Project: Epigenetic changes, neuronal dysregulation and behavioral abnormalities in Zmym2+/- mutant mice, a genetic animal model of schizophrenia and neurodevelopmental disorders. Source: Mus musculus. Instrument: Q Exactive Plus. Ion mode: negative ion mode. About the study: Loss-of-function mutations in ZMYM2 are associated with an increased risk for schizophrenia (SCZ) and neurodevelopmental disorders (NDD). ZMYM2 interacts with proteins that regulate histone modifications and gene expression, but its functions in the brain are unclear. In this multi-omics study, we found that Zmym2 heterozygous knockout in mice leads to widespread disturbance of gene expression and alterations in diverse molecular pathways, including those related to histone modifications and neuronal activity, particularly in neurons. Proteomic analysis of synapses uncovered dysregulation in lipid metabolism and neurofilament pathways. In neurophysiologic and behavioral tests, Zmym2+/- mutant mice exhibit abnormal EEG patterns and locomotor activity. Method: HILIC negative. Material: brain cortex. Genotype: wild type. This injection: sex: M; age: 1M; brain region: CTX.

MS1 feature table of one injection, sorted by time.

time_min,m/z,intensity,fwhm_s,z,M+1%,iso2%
3.90,109.041,2.0e5,2,-,-,-
3.90,135.031,2.0e5,2,-,-,-
3.90,268.801,1.6e5,6,-,-,-
3.90,219.101,1.5e5,5,-,-,-
3.91,113.036,1.4e6,5,1,4,-
3.91,96.922,2.0e5,8,-,-,-
3.91,111.020,1.3e5,7,-,-,-
3.91,173.057,4.0e5,4,-,-,-
3.91,345.142,3.3e5,3,-,-,-
3.91,150.887,2.0e5,8,-,-,-
3.92,217.083,1.2e6,5,-,-,-
3.92,210.932,1.1e6,8,-,-,-
3.92,204.088,4.5e5,5,-,-,-
3.92,203.068,3.2e5,3,-,-,-
3.92,135.032,2.0e5,1,-,-,-
3.92,125.072,1.7e5,3,-,-,-
3.92,124.999,1.0e6,1,-,-,-
3.92,209.935,2.5e5,8,-,-,-
3.92,300.040,2.0e5,6,-,-,-
3.92,170.834,1.8e5,3,-,-,-
3.92,270.899,1.8e5,2,-,-,-
3.93,286.912,1.2e6,2,-,-,-
3.93,233.925,1.1e6,2,1,12,5
3.93,292.892,1.0e6,2,-,-,-
3.93,234.922,7.2e5,2,-,-,-
3.93,288.909,5.8e5,2,-,-,-
3.93,268.902,3.8e5,2,-,-,-
3.93,73.030,3.8e5,4,-,-,-
3.93,119.947,2.4e5,4,-,-,-
3.93,287.912,2.1e5,2,-,-,-
3.93,293.891,2.0e5,2,-,-,-
3.93,311.902,1.8e5,2,-,-,-
3.93,310.903,1.0e6,2,-,-,-
3.93,97.988,5.1e5,2,1,7,-
3.93,246.941,4.5e5,2,-,-,-
3.93,370.870,2.3e5,2,-,-,-
3.93,83.014,2.0e5,11,-,-,-
3.93,312.899,1.8e5,2,-,-,-
3.93,346.880,1.6e5,1,-,-,-
3.93,294.889,1.3e5,2,-,-,-
3.93,99.009,4.0e5,2,-,-,-
3.93,130.087,2.6e5,3,-,-,-
3.93,147.030,1.7e5,11,-,-,-
3.94,140.018,3.4e5,56,-,-,-
3.94,118.993,2.3e5,75,-,-,-
3.94,229.008,1.4e5,2,-,-,-
3.95,185.994,8.0e5,3,1,6,31
3.95,160.912,5.7e5,70,-,-,-
3.95,302.001,1.6e5,3,-,-,-
3.96,131.046,1.5e6,3,-,-,-
3.96,279.060,7.5e5,3,1,15,-
3.96,99.009,5.9e5,1,-,-,-
3.96,73.030,5.0e5,5,-,-,-
3.96,213.013,9.3e5,3,1,7,-
3.96,282.071,3.2e5,2,1,12,-
3.96,210.039,2.3e5,3,-,-,-
3.96,275.032,2.0e5,2,-,-,-
3.96,150.017,1.3e5,3,-,-,-
3.96,124.999,1.4e6,3,-,-,-
3.96,103.040,4.4e5,4,1,6,-
3.96,95.997,2.3e5,8,-,-,-
3.96,149.046,2.2e5,5,-,-,-
3.97,112.052,7.8e5,63,-,-,-
3.97,130.087,2.8e5,4,-,-,-
3.97,98.025,1.7e5,2,-,-,-
3.97,76.970,8.4e5,4,-,-,-
3.97,94.981,6.4e5,3,-,-,-
3.97,122.976,1.9e5,7,-,-,-
3.98,123.992,1.2e6,4,-,-,-
3.98,111.009,1.7e5,8,-,-,-
3.98,169.062,1.5e5,4,-,-,-
3.98,216.024,1.4e5,5,-,-,-
3.98,152.996,5.6e5,5,-,-,-
3.98,185.013,4.6e5,6,1,6,5
3.98,302.055,1.4e5,7,-,-,-
3.99,146.046,1.4e6,3,-,-,-
4.00,141.017,1.3e6,5,-,-,-
4.00,191.020,1.2e6,6,-,-,-
4.00,99.009,8.8e5,4,1,6,-
4.00,76.970,7.5e5,2,-,-,-
4.00,94.981,6.8e5,3,-,-,-
4.00,130.023,3.6e5,5,-,-,-
4.00,136.937,1.3e5,2,-,-,-
4.00,123.057,1.3e5,16,-,-,-
4.00,123.992,1.1e6,1,-,-,-
4.00,85.030,7.9e5,6,1,6,-
4.00,97.988,5.1e5,4,-,-,-
4.00,101.024,4.4e5,8,-,-,-
4.00,213.997,1.4e5,5,-,-,-
4.00,146.046,1.5e6,3,1,5,-
4.00,307.115,2.8e5,6,1,13,-
4.00,75.009,2.3e5,4,-,-,-
4.00,183.987,1.7e5,6,-,-,-
4.01,365.136,2.8e5,6,1,18,-
4.01,98.025,2.4e5,3,-,-,-
4.01,231.024,1.9e5,4,-,-,-
4.01,119.035,1.2e6,6,1,5,-
4.01,411.306,3.8e5,5,1,26,6
4.02,116.035,3.9e5,6,-,-,-
4.02,123.992,1.2e6,2,-,-,-
4.02,215.052,3.0e5,7,1,22,-
4.02,253.131,2.5e5,5,1,12,-
4.03,158.912,5.7e5,70,-,-,-
4.03,75.009,4.1e5,1,-,-,-
4.03,106.981,2.2e5,4,-,-,-
4.03,142.999,2.9e5,10,-,-,-
4.03,140.012,2.3e5,7,-,-,-
4.03,127.051,2.1e5,1,-,-,-
4.03,299.027,1.7e5,5,-,-,-
4.04,124.999,1.4e6,3,-,-,-
4.04,333.050,6.3e5,4,1,14,-
4.04,72.009,3.3e5,3,-,-,-
4.04,122.976,2.0e5,2,-,-,-
4.04,155.083,1.3e5,4,-,-,-
4.04,97.988,5.6e5,4,-,-,-
4.05,199.073,2.6e5,6,1,16,-
4.05,154.062,3.8e5,8,1,9,-
4.05,341.074,1.7e5,4,-,-,-
4.06,127.999,1.6e5,4,-,-,-
4.06,155.992,1.9e5,11,-,-,-
4.06,127.051,1.9e5,6,-,-,-
4.06,272.087,1.4e5,7,-,-,-
4.07,173.009,1.1e6,14,-,-,-
4.07,94.981,6.3e5,3,-,-,-
4.07,128.036,3.9e5,4,-,-,-
4.07,161.994,2.1e5,8,-,-,-
4.07,134.046,1.4e5,6,-,-,-
4.07,123.992,1.2e6,2,-,-,-
4.08,280.104,1.4e5,6,1,18,-
4.08,189.013,8.2e5,6,-,-,-
4.08,173.057,2.7e5,5,-,-,-
4.09,124.999,1.4e6,3,-,-,-
4.09,186.039,6.0e5,8,-,-,-
4.09,97.988,5.5e5,2,-,-,-
4.09,334.126,2.8e5,6,-,-,-
4.09,73.030,2.7e5,4,-,-,-
4.10,179.056,2.6e5,27,-,-,-
4.10,169.963,1.3e5,18,-,-,-
4.10,123.992,1.2e6,2,-,-,-
4.10,146.966,9.3e5,12,-,-,-
4.10,122.976,2.5e5,9,-,-,-
4.10,94.981,5.8e5,1,-,-,-
4.12,124.999,1.4e6,2,-,-,-
4.12,123.992,1.2e6,1,-,-,-
4.13,211.002,2.3e5,5,-,-,-
4.13,95.997,2.0e5,5,-,-,-
4.13,124.008,8.6e5,2,-,-,-
4.14,173.958,8.0e5,18,-,-,-
4.14,97.988,5.7e5,3,-,-,-
4.14,469.101,2.7e5,13,1,20,-
4.14,73.030,2.7e5,2,-,-,-
4.14,188.971,1.6e5,18,-,-,-
4.15,129.020,9.5e5,4,-,-,-
4.15,142.999,2.4e5,6,-,-,-
4.16,124.999,1.4e6,3,-,-,-
4.16,123.992,1.2e6,3,-,-,-
4.16,97.988,5.1e5,3,-,-,-
4.16,189.997,3.5e5,5,-,-,-
4.16,383.115,2.1e5,5,-,-,-
4.16,98.025,1.4e5,7,-,-,-
4.18,136.937,1.4e5,12,-,-,-
4.18,123.992,1.1e6,3,-,-,-
4.18,74.025,2.5e5,2,-,-,-
4.19,187.982,4.8e5,6,-,-,-
4.19,483.117,1.3e5,12,-,-,-
4.20,248.003,5.7e5,6,-,-,-
4.20,230.115,1.7e5,6,-,-,-
4.21,124.999,1.3e6,4,-,-,-
4.21,124.007,4.3e5,2,-,-,-
4.22,74.025,2.1e5,4,-,-,-
4.22,450.095,4.7e5,20,-,-,-
4.22,175.025,2.5e5,4,-,-,-
4.23,174.041,6.7e5,7,-,-,-
4.23,321.045,3.1e5,5,1,16,-
4.23,99.009,3.1e5,9,-,-,-
4.23,95.997,2.0e5,15,-,-,-
4.23,266.089,1.8e5,6,-,-,-
4.23,122.976,1.6e5,3,-,-,-
4.23,123.992,1.2e6,3,-,-,-
4.23,97.988,5.2e5,3,-,-,-
4.24,102.056,5.7e5,18,-,-,-
4.25,117.019,1.0e6,6,-,-,-
4.25,76.970,6.1e5,4,-,-,-
4.25,221.011,3.0e5,9,-,-,-
4.25,73.030,2.9e5,12,-,-,-
4.26,94.981,5.7e5,5,-,-,-
4.26,97.988,5.2e5,2,-,-,-
4.27,124.007,3.2e5,1,-,-,-
4.27,295.054,2.5e5,4,-,-,-
4.28,87.009,1.1e6,3,1,4,-
4.28,72.993,4.1e5,7,-,-,-
4.28,157.012,3.2e5,7,-,-,-
4.28,217.033,7.9e5,5,-,-,-
4.28,201.997,1.8e5,8,-,-,-
4.28,239.015,1.8e5,5,-,-,-
4.28,117.019,1.4e6,2,-,-,-
4.28,124.999,1.2e6,1,-,-,-
4.28,71.014,1.1e6,8,1,4,-
4.28,143.992,2.9e5,17,-,-,-
4.28,381.085,1.9e5,6,1,23,-
4.28,321.019,1.3e5,5,-,-,-
4.29,181.051,3.6e5,7,-,-,-
4.29,74.025,1.4e5,9,-,-,-
4.30,123.992,1.2e6,2,-,-,-
4.30,390.103,1.4e5,8,-,-,-
4.32,124.999,1.4e6,2,-,-,-
4.32,135.036,7.7e5,2,-,-,-
4.32,97.988,5.3e5,4,-,-,-
4.32,222.012,1.2e5,9,-,-,-
4.33,124.999,1.3e6,1,-,-,-
4.33,123.992,1.1e6,1,-,-,-
4.34,76.970,7.2e5,4,-,-,-
4.34,169.012,1.9e5,6,-,-,-
4.35,99.006,2.9e5,4,-,-,-
4.35,131.083,4.7e5,2,-,-,-
4.35,170.046,3.1e5,8,1,13,-
4.36,142.999,2.8e5,2,-,-,-
4.37,111.020,5.0e5,5,-,-,-
4.37,155.047,2.5e5,6,-,-,-
4.37,234.922,1.5e5,11,-,-,-
4.37,165.041,1.2e6,14,1,6,-
4.37,123.992,1.1e6,3,-,-,-
4.37,155.010,7.3e5,55,1,7,-
4.37,419.065,2.1e5,11,-,-,-
4.37,390.074,1.4e5,9,-,-,-
4.38,124.008,3.7e5,8,-,-,-
4.38,122.976,2.5e5,4,-,-,-
4.39,217.003,9.9e5,68,1,8,-
4.39,94.981,7.1e5,6,-,-,-
4.39,176.047,5.4e5,13,-,-,-
4.39,119.017,3.1e5,13,-,-,-
4.39,201.026,2.5e5,68,1,10,-
4.39,305.024,1.8e5,11,-,-,-
4.39,142.999,5.3e5,2,-,-,-
4.40,200.990,3.3e5,10,-,-,-
4.40,73.030,2.6e5,3,-,-,-
4.40,123.992,1.2e6,2,-,-,-
4.40,173.958,9.1e5,7,-,-,-
4.40,177.040,3.4e5,13,-,-,-
4.40,129.020,3.2e5,2,-,-,-
4.40,193.054,2.8e5,10,1,9,-
4.40,253.021,2.7e5,12,-,-,-
4.40,233.925,2.3e5,10,-,-,-
4.40,188.971,2.1e5,10,-,-,-
4.40,136.937,1.6e5,10,-,-,-
4.41,232.925,1.4e6,11,-,-,-
4.41,146.966,9.5e5,8,-,-,-
4.41,391.070,5.1e5,10,1,17,-
4.41,246.941,2.8e5,10,-,-,-
4.41,259.013,2.2e5,6,-,-,-
4.41,169.963,1.9e5,11,-,-,-
4.41,76.970,7.1e5,2,-,-,-
4.41,142.999,6.7e5,1,-,-,-
4.41,176.043,4.4e5,11,-,-,-
4.41,99.008,3.1e5,3,-,-,-
4.42,97.988,4.9e5,2,-,-,-
4.42,73.030,2.5e5,2,-,-,-
4.42,156.944,5.9e5,12,-,-,-
4.42,255.108,4.0e5,9,-,-,-
4.42,187.974,3.1e5,9,-,-,-
4.42,122.976,2.9e5,3,-,-,-
4.43,155.947,9.3e5,12,-,-,-
4.43,129.020,3.2e5,2,-,-,-
4.43,285.047,2.9e5,10,-,-,-
4.43,292.892,2.3e5,11,-,-,-
4.43,131.083,1.6e6,10,-,-,-
4.44,97.988,4.9e5,3,-,-,-
4.44,76.970,8.5e5,4,-,-,-
4.44,94.981,6.8e5,3,-,-,-
4.45,122.976,2.7e5,3,-,-,-
4.45,124.999,1.2e6,4,-,-,-
4.45,283.069,8.6e5,5,1,13,-
4.45,129.020,3.2e5,1,-,-,-
4.46,156.078,1.9e5,10,-,-,-
4.47,71.014,9.2e5,3,-,-,-
4.47,73.030,2.9e5,3,-,-,-
4.48,87.009,1.2e6,2,-,-,-
4.48,94.981,6.3e5,1,-,-,-
4.48,144.007,1.3e5,3,-,-,-
4.49,97.988,4.6e5,3,-,-,-
4.49,101.024,4.2e5,9,-,-,-
4.49,87.009,1.4e6,5,-,-,-
4.49,124.999,1.1e6,1,-,-,-
4.49,71.014,1.0e6,2,-,-,-
4.49,437.075,7.1e5,15,-,-,-
4.49,363.075,3.5e5,12,1,18,-
4.49,124.007,1.8e5,3,-,-,-
4.49,129.020,4.2e5,3,1,11,-
4.50,73.030,2.9e5,3,-,-,-
4.50,95.997,1.5e5,2,-,-,-
4.50,99.009,5.8e5,4,-,-,-
4.50,75.009,5.0e5,3,-,-,-
4.50,122.976,2.8e5,2,-,-,-
4.50,147.030,2.4e5,13,1,7,-
4.50,436.079,1.9e5,14,-,-,-
4.51,324.093,4.2e5,6,1,11,-
4.52,115.004,1.5e6,1,-,-,-
4.52,154.062,3.9e5,10,-,-,-
4.52,459.027,2.1e5,7,-,-,-
4.52,295.020,1.8e5,6,-,-,-
4.52,438.079,1.3e5,14,-,-,-
4.52,110.985,1.3e5,4,-,-,-
4.52,377.024,2.6e5,6,-,-,-
4.52,358.016,1.7e5,6,-,-,-
4.52,272.599,1.6e5,7,-,-,-
4.53,355.042,1.4e6,6,1,11,3
4.53,569.067,1.9e5,4,-,-,-
4.53,94.981,7.6e5,3,-,-,-
4.53,71.014,7.5e5,1,-,-,-
4.54,142.999,8.9e5,7,-,-,-
4.54,123.992,8.8e5,3,-,-,-
4.54,122.976,2.5e5,2,-,-,-
4.54,437.045,1.8e5,6,1,17,-
4.54,337.078,1.6e5,7,-,-,-
4.55,131.083,8.3e5,1,-,-,-
4.55,101.024,4.8e5,6,1,8,-
4.55,124.988,1.4e5,1,-,-,-
4.56,130.087,2.3e5,2,-,-,-
4.56,124.999,1.1e6,4,-,-,-
4.56,76.970,1.0e6,5,-,-,-
4.56,131.083,6.5e5,2,-,-,-
4.56,97.988,4.1e5,1,-,-,-
4.57,123.992,8.9e5,2,1,6,-
4.57,124.988,1.8e5,1,-,-,-
4.58,87.009,1.1e6,3,-,-,-
4.58,94.981,8.7e5,6,-,-,-
4.58,124.999,1.1e6,1,-,-,-
4.58,71.014,1.1e6,3,-,-,-
4.58,99.009,9.1e5,5,-,-,-
4.58,73.030,2.7e5,3,-,-,-
4.59,123.992,9.4e5,1,-,-,-
4.59,83.014,2.0e5,22,-,-,-
4.60,131.083,5.6e5,2,-,-,-
4.60,124.988,2.3e5,4,-,-,-
4.60,124.007,1.6e5,4,-,-,-
4.60,287.052,1.5e5,13,1,14,-
4.60,257.987,3.7e5,6,-,-,-
4.60,124.999,1.1e6,1,-,-,-
4.60,99.009,1.0e6,3,1,4,-
4.60,191.020,3.3e5,38,-,-,-
4.60,136.937,1.5e5,3,-,-,-
4.60,113.022,1.3e5,11,-,-,-
4.61,111.020,6.7e5,13,-,-,-
4.61,129.020,5.6e5,2,-,-,-
4.61,101.024,5.1e5,7,-,-,-
4.61,226.103,3.2e5,5,1,10,-
4.61,310.077,1.6e5,4,-,-,-
4.61,135.030,1.4e6,1,-,-,-
4.61,123.992,9.2e5,1,-,-,-
4.61,200.990,2.3e5,9,-,-,-
4.61,233.925,2.0e5,13,-,-,-
4.61,188.971,1.9e5,11,-,-,-
4.62,156.944,5.6e5,14,-,-,-
4.62,99.006,3.9e5,3,-,-,-
4.62,95.997,1.5e5,12,-,-,-
4.62,232.925,1.3e6,15,-,-,-
4.62,124.999,1.1e6,1,-,-,-
4.62,253.021,2.4e5,11,-,-,-
4.62,136.937,1.6e5,6,-,-,-
4.63,142.999,1.4e6,4,-,-,-
4.63,168.963,1.4e6,11,-,-,-
4.63,174.955,7.0e5,13,-,-,-
4.63,223.020,4.3e5,15,1,9,-
4.63,122.976,3.3e5,5,-,-,-
4.63,285.047,2.5e5,11,-,-,-
4.63,305.024,1.9e5,11,-,-,-
4.63,151.020,1.8e5,3,-,-,-
4.63,169.963,1.5e5,9,1,13,-
4.63,112.052,6.4e5,22,-,-,-
4.63,142.020,6.4e5,37,-,-,-
4.64,187.973,2.7e5,11,-,-,-
4.64,246.941,2.3e5,10,-,-,-
4.64,174.962,1.6e5,13,-,-,-
4.64,234.922,1.4e5,13,-,-,-
4.64,76.970,8.0e5,2,-,-,-
4.64,73.030,2.8e5,2,-,-,-
4.64,127.001,2.2e5,19,-,-,-
4.64,286.974,1.5e5,26,-,-,-
4.65,122.976,3.1e5,1,-,-,-
4.65,254.961,2.8e5,43,-,-,-
4.65,130.088,2.5e5,18,-,-,-
4.65,97.988,4.4e5,3,-,-,-
4.65,181.010,1.7e5,13,-,-,-
4.66,390.255,1.3e5,16,-,-,-
4.67,123.992,8.8e5,2,-,-,-
4.67,122.976,2.7e5,2,-,-,-
4.67,524.300,2.6e5,4,-,-,-
4.67,76.970,9.5e5,4,-,-,-
4.67,276.943,1.9e5,20,-,-,-
4.67,176.984,1.5e5,4,-,-,-
4.67,90.986,1.4e5,26,-,-,-
4.68,124.999,1.0e6,4,-,-,-
4.68,99.009,5.5e5,3,-,-,-
4.68,194.940,1.3e5,22,-,-,-
4.69,94.981,8.1e5,5,-,-,-
4.69,569.273,3.0e5,6,1,21,-
4.69,590.251,1.4e5,5,1,33,-
4.70,358.947,1.3e5,15,-,-,-
4.70,151.020,3.1e5,4,-,-,-
4.70,123.992,8.7e5,2,-,-,-
